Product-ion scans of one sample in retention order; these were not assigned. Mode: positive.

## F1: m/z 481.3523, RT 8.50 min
large [over 25%]: 481.352 | small [up to 25%]: 77.058,87.027,87.045,113.097,135.116,145.087,147.098,155.094,163.091,185.181,197.111,199.170,213.119,219.025,228.205,276.999,283.262,311.300,313.305,363.333,364.347,365.883,405.300,410.286,415.371,444.340,446.422,457.165,461.382,462.429,463.369,465.334,465.371,478.299,479.344

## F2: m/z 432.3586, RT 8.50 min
large [over 25%]: 98.984,164.083,191.106,432.358 | small [up to 25%]: 83.087,109.105,151.074,152.084,153.088,163.110,165.088,165.982,171.139,176.088,178.997,189.090,190.103,192.109,193.103,198.994,203.109,210.998,213.003,214.985,229.000,237.035,247.010,283.263,295.302,311.296,325.391,344.858,389.976,402.442,413.358,414.358

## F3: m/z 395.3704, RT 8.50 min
large [over 25%]: 393.300 | small [up to 25%]: 81.063,97.100,105.070,107.084,108.937,145.100,147.116,157.107,161.132,176.150,201.157,205.191,213.160,225.151,227.197,241.191,269.223,275.263,281.176,319.666,335.272,338.344,344.342,393.165,393.213,395.370

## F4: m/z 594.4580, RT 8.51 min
large [over 25%]: 311.295,594.459 | small [up to 25%]: 312.298

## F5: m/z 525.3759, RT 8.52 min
large [over 25%]: 525.376 | small [up to 25%]: 81.062,83.087,107.138,113.019,115.070,125.134,127.039,137.128,151.152,165.090,172.131,190.130,199.166,205.195,227.200,237.249,243.124,247.228,253.127,266.287,283.156,291.196,311.309,345.348,403.393,405.379,408.351,463.367,478.675,506.424,509.353,522.459,522.510,523.286,523.503

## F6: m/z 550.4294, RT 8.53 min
large [over 25%]: 311.294 | small [up to 25%]: 312.298,550.432

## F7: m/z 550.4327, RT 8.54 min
large [over 25%]: 311.295 | small [up to 25%]: 312.298,505.413,550.433

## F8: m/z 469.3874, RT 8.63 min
large [over 25%]: 469.387 | small [up to 25%]: 117.093,177.118,191.023,197.921,199.132,200.202,239.150,250.254,256.234,311.292,329.161,336.262,429.357,449.409,466.514,467.250,467.336

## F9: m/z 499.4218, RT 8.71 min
large [over 25%]: 160.075,497.377,499.425 | small [up to 25%]: 83.083,87.044,89.007,95.083,109.099,111.118,115.060,122.062,123.007,123.082,132.080,134.057,135.088,142.067,161.074,163.146,165.087,165.168,177.100,179.180,191.186,225.240,237.219,319.331,366.375,454.402,482.357,482.403,482.459,483.402,496.848,497.307,497.440

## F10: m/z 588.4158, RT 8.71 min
large [over 25%]: 227.201 | small [up to 25%]: 79.052,89.059,95.085,109.099,115.112,123.118,131.068,135.118,159.118,175.146,177.115,199.134,199.165,228.205,233.170,271.227,309.278,310.307,311.298,345.345,465.395,525.419,526.423,585.439,585.907,586.443

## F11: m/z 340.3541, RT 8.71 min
large [over 25%]: 340.357 | small [up to 25%]: 88.077,97.066,117.066,128.066,131.082,135.115,142.120,145.099,153.166,159.110,176.044,185.127,200.145,201.126,201.164,213.160,224.206,241.200,254.277,271.238,285.260,295.118,298.310,321.313,322.165,337.305,338.339

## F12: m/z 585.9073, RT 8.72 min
large [over 25%]: 227.201 | small [up to 25%]: 83.086,85.102,95.081,109.102,117.089,225.181,228.206,229.207,255.237,283.267,309.278,311.293,333.187,345.352,345.720,367.247,400.251,525.417,577.894,582.404,582.905,583.432,585.908

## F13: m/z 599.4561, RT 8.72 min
large [over 25%]: 227.200,599.449 | small [up to 25%]: 81.070,87.042,101.060,133.085,135.121,151.144,171.143,177.167,199.167,201.165,228.203,233.228,255.232,256.250,266.177,271.229,279.239,280.251,299.270,340.332,341.332,345.359,393.095,417.376,525.427,539.425,573.802,580.520,581.432,581.521,596.361,596.428,596.596,597.428

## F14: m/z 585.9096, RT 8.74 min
large [over 25%]: 227.201,585.911 | small [up to 25%]: 95.085,117.089,171.140,175.094,199.168,228.204,255.234,283.265,309.281,345.350,405.375,466.402,582.408,582.909,583.409,583.439,583.943

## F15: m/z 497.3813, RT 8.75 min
large [over 25%]: 497.381 | small [up to 25%]: 83.084,95.086,97.101,98.985,111.111,116.995,124.119,125.136,133.104,137.010,155.008,160.077,167.180,171.139,173.023,181.123,184.085,196.145,215.146,228.236,235.238,237.259,246.236,254.243,271.990,317.329,319.342,352.320,377.383,379.344,408.663,439.378,478.437,494.841,495.390

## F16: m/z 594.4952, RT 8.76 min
large [over 25%]: 339.326 | small [up to 25%]: 89.058,227.197,310.308,311.288,340.329,577.468,578.468,594.493

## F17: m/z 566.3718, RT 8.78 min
large [over 25%]: 227.200,566.372 | small [up to 25%]: 87.042,109.099,115.071,117.058,117.090,133.092,151.149,171.138,177.110,181.161,199.168,228.203,233.179,247.241,255.229,265.254,282.276,283.262,284.265,310.315,311.293,411.312,529.496,530.491,534.526,547.508,549.499,552.533,563.382,563.898,564.397,564.440,564.545

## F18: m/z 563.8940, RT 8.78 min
large [over 25%]: 227.201 | small [up to 25%]: 95.084,121.100,133.086,137.060,149.128,171.136,183.174,198.134,199.168,200.175,201.179,212.238,228.203,229.207,233.178,247.241,255.233,265.253,266.250,271.221,282.279,283.260,284.261,301.204,310.306,311.252,311.293,473.382,561.319,562.324,563.893

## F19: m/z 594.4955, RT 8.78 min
large [over 25%]: 199.169,227.201,339.326,340.329,594.492 | small [up to 25%]: 89.059,117.093,133.083,228.200,310.313,311.296,341.336,577.471,578.469,579.475,592.474

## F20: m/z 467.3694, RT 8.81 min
large [over 25%]: 467.370 | small [up to 25%]: 83.089,95.086,130.117,139.149,142.162,155.005,175.076,211.144,219.125,221.234,227.038,227.194,228.039,229.046,230.057,235.130,239.143,253.272,267.141,270.275,284.263,288.285,309.329,312.288,342.284,388.247,431.236,451.395,451.444,452.444,453.450,464.452,464.521,465.383,465.427

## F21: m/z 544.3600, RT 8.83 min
large [over 25%]: 544.361 | small [up to 25%]: 114.061,125.132,127.111,133.089,137.104,165.089,171.141,173.150,175.132,177.118,185.151,199.171,221.222,222.222,227.198,239.168,244.167,255.234,283.259,285.168,305.331,309.281,311.292,312.301,347.172,404.393,419.276,529.329,541.391,541.884,542.386,542.419

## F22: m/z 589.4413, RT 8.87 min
large [over 25%]: 115.110,117.089,171.137,199.168,227.201,255.232 | small [up to 25%]: 86.058,101.095,172.141,173.112,173.155,175.131,176.134,200.173,228.203,231.196,233.175,256.239,279.229,283.257,308.294,309.282,327.344,349.251,350.261,352.253,407.312,575.450,586.437,587.417,587.477

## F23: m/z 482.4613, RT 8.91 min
large [over 25%]: 264.268,265.270,464.445 | small [up to 25%]: 95.085,109.097,111.115,117.094,121.103,145.083,171.121,175.132,187.188,189.110,193.153,227.198,229.232,236.235,236.827,238.255,252.265,253.275,282.282,295.157,298.306,313.279,361.326,442.306,446.433,454.141,460.792,464.352,465.371,465.449,466.466,467.472,479.440

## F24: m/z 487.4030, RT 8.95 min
large [over 25%]: 171.138,199.168,227.201,228.208,255.231,311.295 | small [up to 25%]: 139.149,142.849,172.141,184.128,186.185,188.138,200.076,200.166,201.174,209.102,228.170,254.117,298.165,320.107,353.257,359.279,378.347,402.343,430.355,443.399,461.855,466.458,467.475,484.376,485.264,485.384,485.491

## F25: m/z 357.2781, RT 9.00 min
large [over 25%]: 357.281 | small [up to 25%]: 81.069,93.062,107.089,109.100,115.051,119.080,133.104,135.118,136.130,145.098,147.119,149.092,149.136,154.075,161.114,171.122,172.112,177.108,179.108,196.141,201.158,211.160,213.163,221.155,229.868,243.171,261.182,277.217,281.222,281.253,287.189,339.159,340.274,355.348,355.409

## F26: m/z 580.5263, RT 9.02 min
large [over 25%]: 264.270,279.233,562.518,563.518,578.518 | small [up to 25%]: 86.101,109.098,111.119,116.112,123.118,127.058,129.060,132.081,137.133,149.131,184.167,246.117,252.269,254.285,262.265,263.236,265.267,266.279,280.232,281.248,282.277,283.271,284.293,298.271,544.490,548.545,560.501,561.532,564.530,566.555,577.496

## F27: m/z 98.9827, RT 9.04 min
large [over 25%]: 98.984 | small [up to 25%]: 80.975

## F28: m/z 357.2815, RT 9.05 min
large [over 25%]: 357.278 | small [up to 25%]: 79.056,95.083,97.098,107.084,123.081,135.116,159.115,163.148,222.155,227.191,228.198,230.984,247.159,261.189,262.185,302.223,310.355,315.240,328.078,329.206,355.185,355.234,355.348

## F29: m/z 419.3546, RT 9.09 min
large [over 25%]: 153.054,419.352 | small [up to 25%]: 93.068,95.087,96.093,133.085,137.131,141.054,150.135,151.148,154.055,195.134,205.197,227.202,251.158,262.153,281.295,282.129,293.211,311.291,320.215,360.297,398.357,402.329,417.239,417.374

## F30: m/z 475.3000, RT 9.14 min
large [over 25%]: 98.984 | small [up to 25%]: 97.100,116.995,117.089,160.081,251.048,267.176,286.191,307.118,363.169,419.220,420.236,435.361,436.354,472.336,473.259,475.305

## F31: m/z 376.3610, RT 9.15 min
large [over 25%]: 376.359 | small [up to 25%]: 81.036,84.083,89.059,127.074,195.123,236.159,277.826,337.268,344.088,372.195,374.230

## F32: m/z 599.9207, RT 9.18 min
large [over 25%]: 227.199,255.230,599.925 | small [up to 25%]: 86.062,87.043,105.069,109.099,144.100,159.065,176.136,186.122,204.159,207.150,228.200,244.036,250.164,256.242,262.202,277.217,283.202,283.262,299.256,311.292,314.274,317.211,337.224,391.249,452.801,560.544,578.550,589.357,596.887,597.442,597.933

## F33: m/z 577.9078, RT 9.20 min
large [over 25%]: 227.199,255.236,295.228 | small [up to 25%]: 117.089,118.092,125.136,133.100,136.113,147.116,157.121,159.118,175.134,179.140,228.207,229.214,244.162,254.143,277.215,279.234,282.282,295.186,296.216,296.259,297.251,311.293,369.770,530.385,557.488,558.290,559.472,562.519,574.373,575.379,575.437,575.533,576.056

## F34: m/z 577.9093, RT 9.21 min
large [over 25%]: 117.091,215.147,227.201,255.233,256.235,277.224,282.278,283.265,291.217,295.226,310.325,563.537,575.375,575.516,577.907 | small [up to 25%]: 80.059,81.035,151.109,179.144,183.175,191.142,264.180,284.293,296.230,299.256,338.366,368.262,575.412,575.446

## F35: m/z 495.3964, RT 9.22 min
large [over 25%]: 98.983 | small [up to 25%]: 83.084,87.045,116.993,121.104,125.095,177.152,200.209,205.043,207.173,215.166,238.254,247.245,256.261,258.238,267.172,268.796,291.275,306.975,309.061,312.308,433.800,435.358,457.335,463.461,480.475,493.381,493.454,493.544

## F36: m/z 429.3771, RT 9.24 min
large [over 25%]: 165.089,429.372 | small [up to 25%]: 85.099,97.102,121.103,137.093,139.076,149.096,151.081,151.119,161.093,163.113,166.094,167.071,176.118,177.090,177.129,184.827,187.107,189.090,189.126,191.085,191.105,192.106,203.107,204.114,205.122,219.136,233.153,247.018,247.169,248.169,289.219,303.224,359.294,427.298

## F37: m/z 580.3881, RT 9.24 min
large [over 25%]: 97.100,227.200,282.276,283.266,580.383 | small [up to 25%]: 81.070,99.082,117.086,120.096,123.118,175.133,215.148,220.158,239.018,255.234,261.229,263.239,265.261,278.228,279.227,299.258,310.315,311.222,330.274,433.322,478.327,562.504,562.553,563.527,564.513,564.540,577.898,577.931,578.416,578.501

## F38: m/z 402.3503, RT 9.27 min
large [over 25%]: 137.057,138.066,402.354 | small [up to 25%]: 95.049,97.102,111.120,136.054,137.133,149.099,150.066,153.164,161.062,177.084,177.106,178.103,182.138,191.110,199.072,206.128,227.202,248.137,296.196,312.179,358.200,400.300,400.365

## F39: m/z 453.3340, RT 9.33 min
large [over 25%]: 98.984,187.035,453.332 | small [up to 25%]: 90.058,101.096,175.108,178.152,188.042,189.102,199.172,205.025,205.050,207.119,258.109,266.246,271.200,282.286,283.254,313.271,371.343,389.969,391.391,435.356,436.354,450.400,450.511,451.336,451.395

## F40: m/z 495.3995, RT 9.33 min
large [over 25%]: 98.983,435.355,480.478,495.403 | small [up to 25%]: 89.060,116.989,123.115,137.131,167.068,177.111,187.035,197.153,200.195,237.171,249.047,252.170,255.228,256.267,264.235,267.172,268.174,282.277,283.256,368.368,436.363,453.329,453.439,454.286,457.342,463.489,475.449,480.434,481.484,493.414,493.490,493.549

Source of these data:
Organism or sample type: Homo sapiens
Instrument: maXis
Study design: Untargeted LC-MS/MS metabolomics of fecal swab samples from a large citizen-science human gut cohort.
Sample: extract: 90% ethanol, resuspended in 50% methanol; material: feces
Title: AmericanGut3K dataset
Keywords: Fecal
